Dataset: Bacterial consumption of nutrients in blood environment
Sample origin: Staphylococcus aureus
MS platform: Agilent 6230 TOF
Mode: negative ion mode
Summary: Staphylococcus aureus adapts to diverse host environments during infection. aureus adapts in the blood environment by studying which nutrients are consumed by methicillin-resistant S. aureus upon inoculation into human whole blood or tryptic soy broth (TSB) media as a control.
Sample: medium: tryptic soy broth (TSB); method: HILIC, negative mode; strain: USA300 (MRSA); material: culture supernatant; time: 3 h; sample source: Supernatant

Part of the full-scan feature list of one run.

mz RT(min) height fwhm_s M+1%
431.284 4.98 1.1e5 5 25
315.113 4.98 1.0e5 7 -
136.863 4.98 7.7e4 7 -
417.268 4.98 7.4e4 6 26
603.264 4.98 5.6e4 8 -
277.087 5.00 1.3e5 19 -
370.151 5.00 6.6e4 8 -
328.044 5.02 2.4e5 7 -
352.165 5.02 1.5e5 16 19
263.114 5.02 1.5e5 6 -
372.212 5.02 1.4e5 8 24
359.106 5.02 1.2e5 22 -
532.298 5.02 1.1e5 19 29
380.185 5.02 1.0e5 6 -
574.167 5.02 9.1e4 6 25
615.230 5.02 8.2e4 7 -
588.184 5.02 7.3e4 8 28
287.079 5.02 5.8e4 18 -
281.090 5.03 4.6e5 9 14
223.084 5.03 2.9e5 9 11
633.325 5.03 2.7e5 18 39
187.107 5.03 2.6e5 10 12
362.182 5.03 2.2e5 9 25
326.206 5.03 1.6e5 10 20
301.101 5.03 1.1e5 16 -
219.079 5.03 9.1e4 8 -
474.286 5.03 5.8e4 14 -
245.113 5.05 1.8e6 20 13
366.178 5.05 4.9e5 9 20
328.115 5.05 3.5e5 13 -
358.195 5.05 3.2e5 19 20
553.232 5.05 2.2e5 7 34
295.105 5.05 1.7e5 6 17
292.140 5.05 1.6e5 8 -
293.115 5.05 1.6e5 7 -
279.098 5.05 1.4e5 5 -
330.113 5.05 1.2e5 11 -
420.129 5.05 8.5e4 7 -
406.134 5.05 8.3e4 11 -
749.352 5.05 8.3e4 6 44
251.107 5.05 6.7e4 17 18
519.163 5.05 6.3e4 6 -
308.110 5.05 5.9e4 15 -
440.200 5.05 5.8e4 9 -
491.239 5.05 5.5e4 7 -
384.146 5.05 5.5e4 6 -
473.208 5.07 3.1e5 18 27
388.172 5.07 1.9e5 10 -
374.156 5.07 1.8e5 12 20
253.095 5.07 1.6e5 9 12
393.190 5.07 6.6e4 18 -
132.029 5.08 6.6e5 10 5
146.045 5.08 5.0e5 8 6
231.130 5.08 3.8e5 11 -
419.216 5.08 1.0e5 4 -
518.317 5.08 7.7e4 13 -
433.230 5.08 6.7e4 7 26
477.251 5.08 6.4e4 8 -
331.112 5.08 6.1e4 11 -
590.330 5.08 6.0e4 20 -
887.468 5.08 5.6e4 7 53
231.097 5.10 3.3e5 4 -
602.283 5.10 1.7e5 6 -
517.215 5.10 1.5e5 5 -
316.155 5.10 1.5e5 5 18
459.230 5.10 1.4e5 9 -
346.158 5.10 1.3e5 6 20
261.072 5.10 1.0e5 5 -
463.239 5.10 9.2e4 30 -
545.282 5.10 7.6e4 9 -
463.153 5.10 6.8e4 4 -
603.297 5.10 6.2e4 4 -
556.312 5.10 6.1e4 8 -
391.206 5.10 5.9e4 12 -
544.254 5.10 5.8e4 5 -
170.022 5.10 5.4e4 4 -
275.087 5.12 1.4e5 5 12
756.396 5.12 8.4e4 4 49
548.322 5.12 7.2e4 5 -
247.094 5.13 1.1e5 4 -
504.300 5.13 9.7e4 7 -
435.243 5.13 8.8e4 4 -
405.231 5.15 6.9e4 8 -
217.117 5.17 5.8e5 7 10
383.229 5.17 4.9e5 5 22
560.275 5.18 4.5e5 8 29
134.046 5.18 3.3e5 4 -
180.051 5.18 2.5e5 4 -
173.092 5.18 1.9e5 3 -
528.283 5.18 1.4e5 3 37
203.102 5.18 1.4e5 4 -
318.165 5.18 1.3e5 8 19
248.039 5.18 9.9e4 9 -
244.129 5.18 9.0e4 4 -
258.144 5.18 6.8e4 5 -
213.123 5.18 6.0e4 4 -
724.871 5.25 1.1e5 58 14
792.858 5.25 9.8e4 52 -
860.846 5.25 7.4e4 47 15
656.884 5.28 1.4e5 69 13
